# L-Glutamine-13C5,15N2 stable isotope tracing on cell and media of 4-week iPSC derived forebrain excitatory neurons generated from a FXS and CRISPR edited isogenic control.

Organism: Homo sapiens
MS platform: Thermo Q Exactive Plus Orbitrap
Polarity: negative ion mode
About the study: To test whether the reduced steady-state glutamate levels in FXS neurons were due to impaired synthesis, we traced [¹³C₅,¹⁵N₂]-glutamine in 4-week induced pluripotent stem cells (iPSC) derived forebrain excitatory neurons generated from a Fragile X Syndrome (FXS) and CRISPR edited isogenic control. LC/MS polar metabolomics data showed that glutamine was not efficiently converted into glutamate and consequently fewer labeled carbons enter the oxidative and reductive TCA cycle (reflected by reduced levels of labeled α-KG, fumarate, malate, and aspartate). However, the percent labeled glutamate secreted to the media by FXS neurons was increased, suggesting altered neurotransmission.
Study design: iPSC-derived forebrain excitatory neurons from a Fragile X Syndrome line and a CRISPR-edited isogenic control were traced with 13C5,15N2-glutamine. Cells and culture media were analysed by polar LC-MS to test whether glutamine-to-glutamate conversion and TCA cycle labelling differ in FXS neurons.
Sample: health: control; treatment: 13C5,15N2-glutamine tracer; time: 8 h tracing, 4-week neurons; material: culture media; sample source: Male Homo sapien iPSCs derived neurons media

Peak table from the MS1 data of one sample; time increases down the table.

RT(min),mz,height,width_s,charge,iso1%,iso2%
12.45,663.116,5.0e5,9,1,29,-
12.45,121.028,4.3e5,25,-,-,-
12.45,143.107,3.9e5,55,-,-,-
12.45,284.042,3.5e5,14,1,14,-
12.45,307.069,3.2e5,13,-,-,-
12.45,324.077,2.6e5,16,-,-,-
12.45,305.063,2.5e5,13,-,-,-
12.45,146.045,1.9e5,17,-,-,-
12.45,447.943,1.6e5,17,-,-,-
12.45,306.066,1.4e5,13,-,-,-
12.45,324.069,1.4e5,13,-,-,-
12.45,641.133,1.3e5,7,1,36,11
12.45,330.097,1.1e5,13,-,-,-
12.45,380.030,1.1e5,14,1,15,-
12.45,342.032,8.6e4,13,1,20,-
12.45,325.080,7.5e5,14,1,27,23
12.45,419.988,2.0e5,13,1,30,-
12.45,685.098,1.6e5,11,1,29,-
12.45,328.091,1.4e5,13,-,-,-
12.45,445.942,1.2e5,16,-,-,-
12.47,216.051,7.0e5,14,-,-,-
12.47,323.073,5.8e5,14,-,-,-
12.47,111.008,5.0e5,16,-,-,-
12.47,159.527,4.3e5,14,-,-,-
12.47,74.023,4.2e5,6,-,-,-
12.47,326.076,2.3e5,16,-,-,-
12.47,444.943,1.1e5,19,-,-,-
12.47,128.526,9.3e4,13,-,-,-
12.47,329.094,8.8e4,16,-,-,-
12.50,92.024,7.6e5,6,-,-,-
12.50,90.008,7.3e5,6,-,-,-
12.50,150.066,6.5e5,6,-,-,-
12.50,123.055,5.7e5,6,-,-,-
12.50,124.051,5.3e5,6,-,-,-
12.50,110.035,4.9e5,6,-,-,-
12.50,95.024,4.8e5,6,-,-,-
12.50,172.061,4.6e5,12,-,-,-
12.50,137.035,3.4e5,6,-,-,-
12.50,125.035,3.2e5,6,-,-,-
12.50,173.082,3.1e5,6,-,-,-
12.50,135.055,2.9e5,6,-,-,-
12.50,196.061,2.9e5,16,-,-,-
12.50,111.019,2.5e5,6,-,-,-
12.50,191.056,2.2e5,6,-,-,-
12.50,185.082,2.2e5,6,-,-,-
12.50,139.050,2.2e5,6,-,-,-
12.50,159.030,2.1e5,4,-,-,-
12.50,147.030,2.1e5,6,-,-,-
12.50,151.050,2.0e5,6,-,-,-
12.50,364.027,1.9e5,19,-,-,-
12.50,255.100,1.7e5,4,-,-,-
12.50,127.050,1.7e5,6,-,-,-
12.50,165.076,1.5e5,4,-,-,-
12.50,177.041,1.5e5,4,-,-,-
12.50,114.019,1.2e5,12,-,-,-
12.50,224.094,8.2e4,4,-,-,-
12.52,96.976,1.7e5,13,-,-,-
12.53,462.005,1.1e5,22,-,-,-
12.54,440.022,1.9e5,21,-,-,-
12.59,265.148,8.9e4,183,1,21,-
12.62,133.013,3.2e5,68,-,-,-
12.62,185.090,8.7e4,16,-,-,-
12.62,265.057,1.3e5,17,1,13,-
12.64,319.064,1.5e5,12,-,-,-
12.67,109.040,4.8e5,12,-,-,-
12.67,143.107,3.8e5,36,-,-,-
12.67,313.186,1.6e5,12,1,14,-
12.67,195.905,1.3e5,25,-,-,-
12.67,151.117,9.3e4,25,-,-,-
12.69,76.969,5.2e5,20,-,-,-
12.69,272.884,1.2e5,23,-,-,-
12.71,238.870,1.0e5,48,-,-,-
12.71,237.871,9.5e4,48,-,-,-
12.79,116.927,7.2e5,26,-,-,-
12.79,78.958,5.9e5,49,-,-,-
12.79,176.941,9.8e4,32,-,-,-
12.79,136.961,8.9e4,77,-,-,-
12.79,117.928,8.5e4,26,-,-,-
12.81,101.023,4.9e5,26,-,-,-
12.84,240.871,1.4e5,73,-,-,-
12.86,216.928,1.4e5,87,-,-,-
12.88,228.089,9.2e4,4,-,-,-
12.91,128.034,6.3e5,13,-,-,-
12.93,220.101,7.3e5,232,-,-,-
12.93,232.925,2.0e5,57,-,-,-
12.93,234.872,8.8e4,48,-,-,-
12.96,114.018,1.2e5,7,-,-,-
12.96,255.101,8.2e4,4,-,-,-
12.98,221.154,1.1e5,231,-,-,-
12.98,156.077,8.9e4,23,-,-,-
13.00,179.124,3.6e5,22,-,-,-
13.00,174.107,3.0e5,22,-,-,-
13.00,235.079,1.5e5,22,-,-,-
13.00,369.198,1.3e5,16,-,-,-
13.05,131.082,7.8e5,22,1,5,-
13.05,154.946,5.4e5,182,-,-,-
13.05,195.086,3.5e5,25,-,-,-
13.05,293.064,1.9e5,20,-,-,-
13.05,178.059,1.4e5,16,-,-,-
13.05,301.051,8.5e4,21,-,-,-
13.08,237.124,3.6e5,205,-,-,-
13.08,294.179,1.1e5,209,-,-,-
13.10,82.028,8.1e5,10,-,-,-
13.10,121.051,8.0e5,10,-,-,-
13.10,130.040,8.0e5,6,-,-,-
13.10,107.024,7.7e5,6,-,-,-
13.10,159.067,7.7e5,6,-,-,-
13.10,105.045,7.6e5,10,-,-,-
13.10,133.051,7.5e5,10,-,-,-
13.10,90.008,7.2e5,6,-,-,-
13.10,150.066,7.1e5,6,-,-,-
13.10,175.062,6.9e5,6,-,-,-
13.10,128.034,6.9e5,7,-,-,-
13.10,95.024,6.8e5,6,-,-,-
13.10,171.067,6.8e5,6,-,-,-
13.10,93.008,6.8e5,6,-,-,-
13.10,81.044,6.7e5,9,-,-,-
13.10,124.051,6.6e5,6,-,-,-
13.10,123.055,6.5e5,10,-,-,-
13.10,108.019,6.5e5,6,-,-,-
13.10,82.040,6.0e5,9,-,-,-
13.10,162.066,5.7e5,6,-,-,-
13.10,110.035,5.6e5,6,-,-,-
13.10,186.078,5.4e5,6,-,-,-
13.10,147.067,5.4e5,10,-,-,-
13.10,189.078,5.3e5,6,-,-,-
13.10,149.046,5.0e5,6,-,-,-
13.10,125.035,4.7e5,6,-,-,-
13.10,137.035,4.6e5,6,-,-,-
13.10,160.051,4.6e5,6,-,-,-
13.10,187.062,4.5e5,9,-,-,-
13.10,177.077,4.4e5,6,-,-,-
13.10,119.024,4.2e5,6,-,-,-
13.10,172.062,4.0e5,6,-,-,-
13.10,97.039,3.9e5,10,-,-,-
13.10,111.019,3.9e5,6,-,-,-
13.10,202.073,3.7e5,10,-,-,-
13.10,173.046,3.7e5,6,-,-,-
13.10,146.035,3.7e5,6,-,-,-
13.10,144.056,3.5e5,9,-,-,-
13.10,116.024,3.5e5,6,-,-,-
13.10,111.055,3.5e5,9,-,-,-
13.10,146.071,3.3e5,10,-,-,-
13.10,138.066,3.3e5,6,-,-,-
13.10,164.046,3.3e5,6,-,-,-
13.10,133.040,3.2e5,6,-,-,-
13.10,166.061,3.2e5,6,-,-,-
13.10,117.019,3.1e5,10,-,-,-
13.10,152.046,3.1e5,6,-,-,-
13.10,190.073,3.0e5,6,-,-,-
13.10,214.073,3.0e5,6,-,-,-
13.10,198.078,2.9e5,9,-,-,-
13.10,139.050,2.9e5,6,-,-,-
13.10,173.083,2.8e5,6,-,-,-
13.10,123.019,2.8e5,6,-,-,-
13.10,201.078,2.8e5,6,-,-,-
13.10,216.089,2.7e5,9,-,-,-
13.10,154.061,2.7e5,35,-,-,-
13.10,188.057,2.7e5,6,-,-,-
13.10,184.062,2.6e5,6,-,-,-
13.10,191.057,2.5e5,10,-,-,-
13.10,108.055,2.5e5,9,-,-,-
13.10,135.055,2.5e5,10,-,-,-
13.10,150.030,2.4e5,6,-,-,-
13.10,193.072,2.4e5,6,-,-,-
13.10,96.008,2.4e5,9,-,-,-
13.10,158.046,2.4e5,6,-,-,-
13.10,138.030,2.2e5,6,-,-,-
13.10,147.030,2.2e5,6,-,-,-
13.10,134.071,2.2e5,6,-,-,-
13.10,135.030,2.2e5,6,-,-,-
13.10,160.062,2.2e5,6,-,-,-
13.10,140.046,2.1e5,6,-,-,-
13.10,173.957,2.1e5,61,-,-,-
13.10,204.089,2.1e5,6,-,-,-
13.10,174.067,2.1e5,6,-,-,-
13.10,228.089,2.0e5,5,1,3,-
13.10,120.019,2.0e5,6,-,-,-
13.10,151.050,2.0e5,10,-,-,-
13.10,161.082,2.0e5,6,-,-,-
13.10,185.082,1.9e5,10,-,-,-
13.10,235.121,1.9e5,244,-,-,-
13.10,205.073,1.9e5,6,-,-,-
13.10,98.035,1.8e5,6,-,-,-
13.10,89.013,1.8e5,9,-,-,-
13.10,135.067,1.8e5,4,-,-,-
13.10,200.094,1.7e5,6,-,-,-
13.10,199.062,1.7e5,6,-,-,-
13.10,210.078,1.7e5,9,-,-,-
13.10,174.078,1.7e5,6,-,-,-
13.10,114.018,1.7e5,10,-,-,-
13.10,213.089,1.7e5,9,-,-,-
13.10,196.062,1.7e5,10,-,-,-
13.10,151.062,1.7e5,6,-,-,-
13.10,156.056,1.7e5,6,-,-,-
13.10,200.057,1.7e5,6,-,-,-
13.10,176.046,1.7e5,9,-,-,-
13.10,191.093,1.6e5,6,-,-,-
13.10,137.046,1.6e5,6,-,-,-
13.10,243.100,1.6e5,4,-,-,-
13.10,164.082,1.6e5,6,-,-,-
13.10,225.089,1.6e5,5,1,3,-
13.10,203.093,1.6e5,9,-,-,-
13.10,96.055,1.6e5,10,-,-,-
13.10,162.078,1.6e5,9,-,-,-
13.10,241.084,1.5e5,4,-,-,-
13.10,183.067,1.5e5,9,-,-,-
13.10,212.094,1.5e5,9,-,-,-
13.10,232.084,1.5e5,4,-,-,-
13.10,159.030,1.5e5,4,-,-,-
13.10,203.057,1.5e5,6,-,-,-
13.10,119.060,1.4e5,9,-,-,-
13.10,142.040,1.4e5,6,-,-,-
13.10,149.035,1.4e5,6,-,-,-
13.10,176.057,1.4e5,4,-,-,-
13.10,169.051,1.4e5,6,-,-,-
13.10,172.051,1.4e5,6,-,-,-
13.10,255.100,1.3e5,4,-,-,-
13.10,217.073,1.3e5,6,-,-,-
13.10,176.082,1.3e5,9,-,-,-
13.10,158.071,1.3e5,6,-,-,-
13.10,174.954,1.2e5,59,-,-,-
13.10,230.105,1.2e5,5,-,-,-
13.10,190.062,1.2e5,4,-,-,-
13.10,165.077,1.2e5,9,-,-,-
13.10,162.030,1.2e5,4,-,-,-
13.10,153.030,1.2e5,6,-,-,-
13.10,218.068,1.2e5,6,-,-,-
13.10,213.078,1.2e5,9,-,-,-
13.10,237.089,1.2e5,5,-,-,-
13.10,226.073,1.1e5,5,-,-,-
13.10,126.030,1.1e5,10,-,-,-
13.10,192.077,1.1e5,6,-,-,-
13.10,207.088,1.1e5,4,-,-,-
13.10,242.105,1.1e5,5,-,-,-
13.10,93.045,1.1e5,4,-,-,-
13.10,199.073,1.1e5,7,-,-,-
13.10,185.046,1.0e5,9,-,-,-
13.10,215.093,1.0e5,4,-,-,-
13.10,115.050,1.0e5,14,-,-,-
13.10,229.084,1.0e5,6,-,-,-
13.10,246.100,1.0e5,4,-,-,-
13.10,219.088,9.6e4,6,-,-,-
13.10,117.045,9.5e4,7,-,-,-
13.10,93.000,9.3e4,136,-,-,-
13.10,220.084,9.3e4,3,-,-,-
13.10,180.077,9.2e4,10,-,-,-
13.10,197.083,9.2e4,4,-,-,-
13.10,126.019,8.9e4,9,-,-,-
13.10,240.089,8.8e4,5,-,-,-
13.10,187.073,8.5e4,4,-,-,-
13.10,141.066,8.5e4,16,-,-,-
13.10,137.071,8.4e4,4,-,-,-
13.10,223.074,8.4e4,4,-,-,-
13.10,230.068,8.3e4,6,-,-,-
13.10,257.116,8.2e4,4,-,-,-
13.12,170.996,1.8e5,74,-,-,-
13.17,272.884,1.1e5,23,-,-,-
13.20,117.928,8.5e4,32,-,-,-
13.25,136.050,4.9e5,6,-,-,-
13.32,81.044,8.1e5,9,-,-,-
13.32,110.035,7.6e5,6,-,-,-
13.32,202.073,7.5e5,6,-,-,-
13.32,119.024,7.2e5,7,-,-,-
13.32,82.040,7.1e5,9,-,-,-
13.32,172.062,7.1e5,6,-,-,-
13.32,160.051,6.9e5,7,-,-,-
13.32,173.046,6.9e5,6,-,-,-
13.32,177.077,6.8e5,6,-,-,-
13.32,146.035,6.4e5,7,-,-,-
13.32,125.035,6.3e5,9,-,-,-
13.32,133.040,6.2e5,6,-,-,-
13.32,144.056,6.1e5,6,-,-,-
13.32,111.019,5.7e5,9,-,-,-
13.32,116.024,5.5e5,6,-,-,-
13.32,97.039,5.5e5,9,-,-,-
13.32,146.071,5.4e5,6,-,-,-
13.32,190.073,5.2e5,7,-,-,-
13.32,216.089,5.1e5,7,-,-,-
13.32,152.046,4.8e5,7,-,-,-
13.32,150.030,4.7e5,6,-,-,-
13.32,184.062,4.6e5,6,-,-,-
13.32,138.066,4.6e5,6,-,-,-
13.32,166.061,4.4e5,7,-,-,-
13.32,178.062,3.9e5,6,-,-,-
13.32,135.055,3.9e5,10,-,-,-
13.32,210.078,3.9e5,7,-,-,-
13.32,174.067,3.8e5,7,-,-,-
13.32,191.057,3.8e5,7,-,-,-
13.32,108.055,3.8e5,7,-,-,-
13.32,158.046,3.7e5,6,-,-,-
13.32,188.057,3.6e5,6,-,-,-
13.32,123.019,3.6e5,6,-,-,-
13.32,139.050,3.6e5,7,-,-,-
13.32,138.030,3.6e5,7,-,-,-
13.32,120.019,3.5e5,6,-,-,-
13.32,96.008,3.5e5,9,-,-,-
13.32,193.072,3.2e5,9,-,-,-
13.32,151.050,3.1e5,9,-,-,-
13.32,161.082,3.1e5,7,-,-,-
13.32,147.030,3.0e5,6,-,-,-
13.32,200.057,2.9e5,6,-,-,-
13.32,159.030,2.8e5,6,-,-,-
13.32,117.019,2.7e5,7,-,-,-
13.32,96.055,2.7e5,9,-,-,-
13.32,162.078,2.7e5,6,-,-,-
13.32,211.073,2.7e5,6,-,-,-
13.32,191.093,2.7e5,6,-,-,-
13.32,140.046,2.6e5,7,-,-,-
13.32,200.094,2.6e5,7,-,-,-
13.32,174.078,2.5e5,7,-,-,-
13.32,119.060,2.5e5,6,-,-,-
13.32,135.067,2.5e5,6,-,-,-
13.32,158.071,2.3e5,6,-,-,-
13.32,203.057,2.3e5,6,-,-,-
13.32,176.082,2.3e5,6,-,-,-
13.32,94.003,2.2e5,7,-,-,-
13.32,98.035,2.2e5,9,-,-,-
13.32,151.062,2.1e5,7,-,-,-
13.32,127.050,2.1e5,9,-,-,-
13.32,76.003,2.1e5,6,-,-,-
13.32,137.046,2.0e5,7,-,-,-
13.32,135.019,2.0e5,7,-,-,-
13.32,142.040,2.0e5,7,-,-,-
13.32,162.030,2.0e5,7,-,-,-
13.32,104.024,1.9e5,6,-,-,-
13.32,115.029,1.8e5,6,-,-,-
13.32,149.035,1.8e5,6,-,-,-
13.32,79.029,1.7e5,6,-,-,-
13.32,126.030,1.4e5,9,-,-,-
13.32,117.045,1.4e5,7,-,-,-
13.32,94.040,1.3e5,6,-,-,-
13.32,155.045,1.3e5,7,-,-,-
13.32,146.046,1.3e5,6,-,-,-
13.32,174.041,1.2e5,9,-,-,-
13.32,167.057,1.1e5,9,-,-,-
13.32,84.019,1.1e5,7,-,-,-
13.32,153.030,1.1e5,10,-,-,-
13.32,72.992,8.6e4,9,-,-,-
13.32,194.056,8.5e4,7,-,-,-
13.34,137.035,7.1e5,7,-,-,-
13.34,198.078,6.7e5,6,-,-,-
13.34,173.082,5.3e5,7,-,-,-
13.34,164.046,5.3e5,6,-,-,-
13.34,201.078,5.3e5,6,-,-,-
13.34,214.073,5.0e5,6,-,-,-
13.34,228.089,4.7e5,4,-,-,-
13.34,185.082,3.8e5,7,-,-,-
13.34,196.062,3.8e5,6,-,-,-
13.34,134.071,3.5e5,7,-,-,-
13.34,89.013,3.5e5,6,-,-,-
13.34,183.067,3.5e5,6,-,-,-
13.34,205.073,3.4e5,6,-,-,-
13.34,212.094,3.4e5,6,-,-,-
13.34,225.089,3.3e5,6,1,3,29
13.34,204.089,3.2e5,7,-,-,-
13.34,176.046,3.2e5,6,-,-,-
13.34,199.062,3.1e5,6,-,-,-
13.34,160.062,3.1e5,6,-,-,-
13.34,155.035,3.0e5,6,-,-,-
13.34,158.035,2.9e5,6,-,-,-
13.34,165.077,2.8e5,6,-,-,-
13.34,226.073,2.7e5,4,-,-,-
13.34,164.082,2.7e5,7,-,-,-
13.34,243.100,2.6e5,4,-,-,-
13.34,255.100,2.6e5,4,-,-,-
13.34,241.084,2.6e5,3,-,-,-
13.34,177.041,2.5e5,6,-,-,-
13.34,237.089,2.5e5,4,-,-,-
13.34,232.084,2.3e5,4,1,3,-
13.34,229.084,2.2e5,5,-,-,-
13.34,143.035,2.2e5,7,-,-,-
13.34,213.078,2.2e5,7,-,-,-
13.34,230.105,2.1e5,6,-,-,-
13.34,244.084,2.1e5,5,-,-,-
13.34,240.089,2.1e5,5,-,-,-
13.34,218.068,2.0e5,6,-,-,-
13.34,242.105,2.0e5,5,-,-,-
13.34,239.105,1.9e5,5,1,3,-
13.34,246.100,1.8e5,4,-,-,-
13.34,253.085,1.7e5,4,-,-,-
13.34,223.073,1.6e5,3,-,-,-
13.34,220.084,1.6e5,4,-,-,-
13.34,267.100,1.6e5,5,-,-,-
13.34,230.068,1.5e5,5,-,-,-
13.34,227.068,1.4e5,5,-,-,-
13.34,257.116,1.4e5,5,-,-,-
13.34,258.100,1.4e5,4,-,-,-
13.34,153.066,1.3e5,7,-,-,-
13.34,224.094,1.3e5,6,-,-,-
13.34,269.116,1.2e5,6,-,-,-
13.34,251.105,1.2e5,4,-,-,-
13.34,242.068,1.2e5,4,-,-,-
13.34,227.105,1.1e5,4,-,-,-
13.34,231.089,1.1e5,5,-,-,-
13.34,234.100,1.1e5,6,-,-,-
13.34,195.051,1.1e5,33,-,-,-
13.34,229.073,1.1e5,5,-,-,-
13.34,266.116,1.1e5,4,-,-,-
13.34,273.111,1.1e5,5,-,-,-
